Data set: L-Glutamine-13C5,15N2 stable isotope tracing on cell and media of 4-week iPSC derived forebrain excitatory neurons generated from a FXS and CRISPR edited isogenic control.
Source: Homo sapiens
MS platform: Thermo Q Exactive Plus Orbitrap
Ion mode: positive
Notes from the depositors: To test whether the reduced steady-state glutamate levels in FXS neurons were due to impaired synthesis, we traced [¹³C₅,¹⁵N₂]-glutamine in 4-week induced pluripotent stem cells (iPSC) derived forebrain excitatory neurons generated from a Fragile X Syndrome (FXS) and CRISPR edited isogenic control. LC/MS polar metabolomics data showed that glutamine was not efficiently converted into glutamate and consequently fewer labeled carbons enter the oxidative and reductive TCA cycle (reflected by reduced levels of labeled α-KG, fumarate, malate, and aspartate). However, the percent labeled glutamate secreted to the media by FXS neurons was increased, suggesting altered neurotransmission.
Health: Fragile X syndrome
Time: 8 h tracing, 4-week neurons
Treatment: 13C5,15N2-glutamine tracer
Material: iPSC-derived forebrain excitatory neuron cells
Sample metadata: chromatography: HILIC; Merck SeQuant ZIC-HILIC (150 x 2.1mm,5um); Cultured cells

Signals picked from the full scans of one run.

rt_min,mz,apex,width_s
13.23,175.093,1.4e5,10
13.23,173.092,7.8e4,53
13.23,259.062,6.3e4,29
13.23,83.050,6.2e4,97
13.23,198.128,6.0e4,98
13.23,326.280,5.6e4,23
13.23,208.170,5.4e4,10
13.23,221.074,5.2e4,22
13.26,175.136,2.9e5,29
13.26,241.065,1.5e5,33
13.26,284.961,6.6e4,23
13.26,117.091,6.1e4,27
13.28,277.073,1.3e5,30
13.28,74.101,9.1e4,20
13.28,127.098,9.0e4,32
13.30,239.078,7.0e4,9
13.30,99.067,5.8e4,19
13.33,325.047,9.8e4,20
13.33,164.093,4.6e4,12
13.35,231.069,5.6e4,29
13.35,119.061,5.1e4,17
13.35,152.057,4.6e4,10
13.35,266.079,3.9e4,10
13.38,75.100,6.5e5,20
13.38,70.066,5.7e5,9
13.38,291.640,7.8e4,19
13.38,209.075,5.7e4,14
13.38,97.065,4.8e4,12
13.40,96.081,9.4e5,6
13.40,150.103,5.3e4,20
13.42,168.113,6.5e4,39
13.42,205.086,5.8e4,25
13.42,200.165,5.6e4,116
13.42,400.244,5.3e4,35
13.42,155.093,4.9e4,39
13.42,185.165,4.1e4,32
13.45,309.227,6.3e4,27
13.45,223.169,5.1e4,22
13.45,258.243,3.7e4,9
13.47,168.069,9.1e4,38
13.47,192.102,7.2e4,29
13.47,429.278,6.1e4,29
13.47,212.164,4.9e4,32
13.47,203.184,4.6e4,10
13.50,84.081,6.2e5,23
13.50,251.174,6.9e4,13
13.50,152.107,6.3e4,29
13.50,209.165,5.5e4,13
13.52,82.014,8.3e4,201
13.52,203.007,7.0e4,80
13.52,121.076,5.7e4,19
13.52,272.185,4.8e4,30
13.52,228.123,4.3e4,14
13.52,130.050,3.7e4,13
13.55,126.074,4.9e4,25
13.55,113.060,4.2e4,10
13.57,157.989,5.3e4,54
13.57,246.134,5.3e4,29
13.57,331.147,5.0e4,48
13.59,172.112,6.8e4,45
13.59,157.080,6.6e4,48
13.59,160.116,6.3e4,175
13.59,241.180,5.3e4,32
13.59,195.088,4.7e4,12
13.59,150.077,3.8e4,20
13.62,128.144,6.4e4,22
13.62,133.080,6.4e4,145
13.62,228.171,5.3e4,13
13.62,209.075,5.1e4,17
13.62,96.056,4.7e4,19
13.62,87.045,4.6e4,10
13.62,112.040,4.5e4,30
13.62,174.088,4.4e4,13
13.62,149.096,4.1e4,6
13.64,166.123,6.0e4,23
13.64,195.113,5.3e4,9
13.64,222.149,4.4e4,10
13.64,105.070,4.4e4,14
13.67,251.173,6.2e4,12
13.67,170.097,5.4e4,22
13.67,226.180,5.4e4,14
13.67,212.106,5.4e4,71
13.67,164.070,3.6e4,6
13.69,383.217,5.5e4,20
13.69,84.064,5.2e4,46
13.69,153.091,4.7e4,20
13.69,99.100,3.9e4,9
13.71,140.021,4.3e4,14
13.71,212.033,4.0e4,14
13.74,105.034,5.6e4,52
13.74,284.961,5.5e4,96
13.74,217.191,5.4e4,33
13.74,173.165,4.6e4,13
13.74,235.180,4.4e4,28
13.76,266.079,5.6e4,51
13.76,130.106,5.1e4,52
13.76,279.101,4.8e4,13
13.76,123.007,4.2e4,16
13.79,158.986,4.4e4,9
13.79,133.101,4.3e4,39
13.86,313.176,5.9e4,58
13.86,188.942,5.3e4,19
13.86,389.345,4.9e4,67
13.86,112.062,3.9e4,17
13.88,237.196,6.3e4,59
13.88,187.945,4.9e4,29
13.88,110.097,4.5e4,14
13.88,209.165,3.8e4,9
13.91,161.999,6.5e4,168
13.91,326.280,5.0e4,29
13.91,195.113,4.3e4,9
13.91,97.065,4.2e4,23
13.91,212.128,3.9e4,10
13.93,136.062,8.6e5,20
13.93,142.098,6.1e4,36
13.93,208.170,6.0e4,43
13.93,126.103,4.8e4,22
13.93,176.092,4.6e4,12
13.93,185.129,4.6e4,23
13.93,211.096,4.1e4,10
13.93,226.180,4.0e4,30
13.93,222.149,3.6e4,14
13.96,159.100,5.2e4,39
13.96,180.138,4.3e4,12
13.98,108.056,6.5e4,46
13.98,309.227,5.9e4,52
13.98,254.175,5.0e4,30
13.98,96.958,5.0e4,7
13.98,135.117,4.3e4,12
13.98,194.154,4.3e4,28
13.98,116.082,4.2e4,10
13.98,240.143,4.0e4,12
14.00,139.018,7.9e5,360
14.00,127.087,6.1e5,30
14.00,145.108,3.2e5,28
14.00,250.892,6.6e4,38
14.00,183.113,4.4e4,28
14.03,181.031,1.1e5,139
14.03,74.095,8.9e4,30
14.03,178.098,5.1e4,39
14.03,145.934,4.8e4,64
14.03,218.895,4.3e4,17
14.03,184.108,4.2e4,13
14.03,119.061,3.4e4,12
14.05,297.242,3.8e4,16
14.08,166.123,4.8e4,16
14.08,115.076,4.3e4,9
14.10,284.927,4.8e4,20
14.10,217.191,4.2e4,16
14.10,170.092,4.1e4,9
14.13,113.060,4.5e4,35
14.13,218.955,4.3e4,14
14.13,126.078,3.9e4,35
14.15,79.042,5.5e4,16
14.15,316.140,4.1e4,10
14.15,211.108,3.7e4,10
14.17,193.108,5.4e4,19
14.17,193.122,3.5e4,38
14.20,185.165,5.3e4,36
14.20,105.070,5.0e4,68
14.20,133.086,4.9e4,20
14.20,170.081,4.3e4,35
14.20,351.937,4.1e4,13
14.22,142.948,1.1e5,114
14.22,529.235,1.1e5,22
14.22,182.118,5.0e4,23
14.22,214.144,4.5e4,25
14.22,311.269,3.7e4,14
14.22,134.081,3.6e4,13
14.25,367.182,2.4e5,75
14.25,209.190,4.1e4,23
14.25,275.091,3.9e4,9
14.25,110.097,3.9e4,9
14.25,179.118,3.7e4,26
14.27,314.269,5.0e4,30
14.27,135.081,4.3e4,28
14.27,85.040,4.1e4,22
14.29,221.023,6.3e4,130
14.29,212.165,5.4e4,74
14.32,136.062,8.5e5,26
14.32,165.071,8.2e4,182
14.32,178.036,5.1e4,114
14.32,160.965,4.2e4,20
14.32,107.071,4.1e4,56
14.32,230.175,3.9e4,23
14.32,79.042,3.8e4,6
14.34,195.974,7.7e4,120
14.34,213.149,4.4e4,10
14.34,176.092,4.1e4,9
14.34,164.070,3.4e4,12
14.37,239.106,5.4e4,13
14.37,220.925,5.4e4,78
14.37,195.113,4.8e4,25
14.37,222.920,4.0e4,22
14.37,112.059,3.4e4,10
14.37,130.162,3.3e4,7
14.39,168.069,7.1e4,41
14.39,181.122,5.5e4,51
14.39,115.076,4.1e4,23
14.39,126.103,4.1e4,12
14.39,121.101,3.9e4,22
14.41,127.087,6.4e5,13
14.41,150.027,5.0e4,12
14.41,258.243,3.5e4,19
14.44,96.958,4.3e4,10
14.44,218.895,3.7e4,26
14.46,202.918,8.5e4,84
14.46,223.954,5.7e4,133
14.46,173.092,5.6e4,36
14.46,170.096,5.3e4,41
14.46,133.101,4.5e4,10
14.46,212.128,4.3e4,19
14.46,208.170,4.3e4,29
14.46,438.841,4.2e4,19
14.49,122.007,2.6e5,174
14.49,163.033,8.7e4,168
14.49,368.185,4.3e4,10
14.49,201.973,4.1e4,17
14.49,191.179,4.0e4,14
14.49,274.057,3.4e4,13
14.51,120.972,2.6e5,182
14.51,212.085,4.5e4,30
14.51,316.140,4.3e4,14
14.56,266.079,5.3e4,12
14.56,254.175,5.1e4,59
14.56,241.180,4.8e4,20
14.56,331.147,4.1e4,13
14.56,211.097,3.7e4,12
14.58,125.038,2.8e5,234
14.58,188.092,4.7e4,23
14.58,189.123,4.6e4,45
14.58,183.102,4.2e4,22
14.58,218.955,3.7e4,22
14.61,88.079,4.2e4,6
14.61,75.064,4.1e4,29
14.61,79.042,4.0e4,9
14.61,258.243,3.7e4,16
14.61,111.075,3.4e4,13
14.63,273.142,6.2e4,146
14.63,204.087,4.1e4,27
14.63,184.108,3.9e4,14
14.63,126.074,3.5e4,7
14.66,180.138,4.3e4,12
14.66,182.118,4.2e4,7
14.66,112.062,3.9e4,19
14.68,197.008,9.8e4,155
14.68,268.893,5.4e4,22
14.68,171.076,4.7e4,16
14.68,219.983,4.5e4,17
14.68,234.149,4.1e4,17
14.68,200.237,4.0e4,16
14.68,284.927,3.9e4,22
14.70,105.103,4.1e4,19
14.73,185.129,4.7e4,83
14.73,274.994,4.4e4,20
14.73,123.007,4.0e4,22
14.73,107.086,3.9e4,22
14.73,184.920,3.9e4,36
14.75,187.945,7.1e4,20
14.75,286.310,5.7e4,25
14.75,213.094,4.8e4,9
14.75,71.069,4.8e4,20
14.75,98.080,3.5e4,10
14.78,125.071,5.5e5,106
14.78,168.069,8.2e4,10
14.78,126.103,6.5e4,46
14.78,311.269,6.4e4,17
14.78,206.067,5.7e4,153
14.78,163.087,5.4e4,23
14.78,173.117,4.7e4,13
14.78,142.142,4.6e4,36
14.78,170.081,4.4e4,38
14.78,215.158,4.4e4,26
14.78,141.091,3.6e4,19
14.80,164.107,5.8e4,39
14.80,126.078,5.4e4,12
14.80,429.278,5.2e4,25
14.80,105.034,4.9e4,49
14.80,358.233,4.7e4,36
14.80,212.105,4.6e4,25
14.80,206.190,4.2e4,14
14.80,217.191,4.2e4,17
14.80,121.973,4.0e4,32
14.82,309.227,5.4e4,72
14.82,191.179,5.2e4,52
14.82,150.103,5.2e4,85
14.82,187.144,5.0e4,71
14.82,208.170,4.9e4,45
14.82,84.064,4.9e4,48
14.82,112.040,4.8e4,46
14.82,129.139,4.7e4,33
14.85,185.184,5.9e4,38
14.85,194.154,5.3e4,65
14.85,122.060,5.2e4,46
14.85,241.180,4.7e4,38
14.85,165.077,4.6e4,7
14.85,326.280,4.5e4,46
14.85,228.123,4.2e4,20
14.85,209.165,4.1e4,12
14.85,197.092,4.1e4,22
14.85,582.272,4.0e4,33
14.87,207.107,7.3e4,32
14.87,120.102,5.8e4,59
14.87,291.640,5.4e4,48
14.87,209.154,5.0e4,111
14.87,192.138,4.2e4,46
14.87,285.200,4.2e4,32
14.87,136.112,4.1e4,19
14.90,211.108,5.1e4,32
14.90,189.123,4.1e4,10
14.90,225.196,4.1e4,10
14.90,126.074,4.0e4,19
14.92,219.989,8.1e4,125
14.92,235.180,5.9e4,62
14.92,179.118,4.8e4,25
14.92,150.066,4.8e4,19
14.92,147.078,4.2e4,16
14.92,226.180,4.1e4,9
14.95,74.094,7.7e4,32
14.97,137.984,1.5e5,143
14.97,220.925,6.3e4,20
14.97,251.146,5.9e4,17
14.99,182.081,5.3e4,25
14.99,209.165,5.2e4,22
14.99,174.149,4.3e4,12
15.02,251.174,7.7e4,139
15.02,398.265,5.5e4,32
15.02,124.004,4.6e4,26
15.02,181.108,4.3e4,9
15.02,155.093,3.6e4,14
15.04,122.060,5.4e4,16
15.04,214.253,4.2e4,29
15.07,438.841,4.6e4,17
15.09,135.081,5.6e4,16
15.09,316.140,4.8e4,58
15.09,159.100,4.5e4,16
15.14,200.128,6.6e4,137
15.14,221.074,5.3e4,46
15.14,74.101,5.3e4,7
15.14,173.117,4.3e4,10
15.14,217.191,3.7e4,6
15.14,230.175,3.7e4,13
15.16,279.101,5.9e4,106
15.16,140.021,3.9e4,33
15.16,135.117,3.4e4,6
15.19,226.180,6.3e4,16
15.19,157.989,5.5e4,78
15.19,180.138,4.0e4,20
15.21,85.040,5.2e4,17
15.21,71.069,3.4e4,9
15.23,195.113,5.3e4,23
15.23,212.164,4.5e4,6
15.26,375.937,8.5e4,150
15.26,181.122,5.8e4,45
15.26,234.149,5.0e4,20
15.26,193.122,4.4e4,20
15.26,193.108,4.0e4,14
15.26,206.190,3.3e4,12
15.28,195.138,5.3e4,127
15.28,274.057,3.7e4,25
15.31,203.956,8.5e4,143
15.31,162.929,7.6e4,178
15.31,160.901,4.6e4,36
15.33,170.097,5.5e4,39
15.33,198.128,3.8e4,30
15.33,152.057,3.3e4,22
15.36,127.087,6.9e5,74
15.36,452.880,7.3e4,120
15.36,251.146,5.8e4,12
15.36,215.158,5.7e4,19
15.36,150.103,5.0e4,16
15.36,209.190,4.7e4,29
15.36,179.118,4.5e4,26
15.36,256.984,3.8e4,23
15.36,202.144,3.4e4,17
15.38,164.107,5.9e4,65
15.38,198.001,5.0e4,93
15.38,105.103,4.5e4,33
15.38,201.123,3.5e4,9
15.40,266.080,4.9e4,23
15.40,135.081,4.0e4,16
15.40,184.097,3.9e4,19
15.43,185.184,4.6e4,17
15.43,126.074,4.4e4,12
15.43,133.101,4.2e4,49
15.45,197.017,8.6e4,78
15.45,398.265,5.4e4,10
15.45,79.042,4.1e4,14
15.45,130.106,3.7e4,6
15.48,221.017,6.6e4,149
15.48,119.040,6.1e4,62
15.48,273.960,6.0e4,32
15.48,105.070,4.7e4,25
15.48,203.184,3.7e4,13
15.48,232.170,3.6e4,12
15.50,206.190,4.8e4,36
15.50,140.021,4.5e4,13
15.50,311.269,3.8e4,16
15.52,351.937,6.7e4,103
15.52,192.138,4.8e4,9
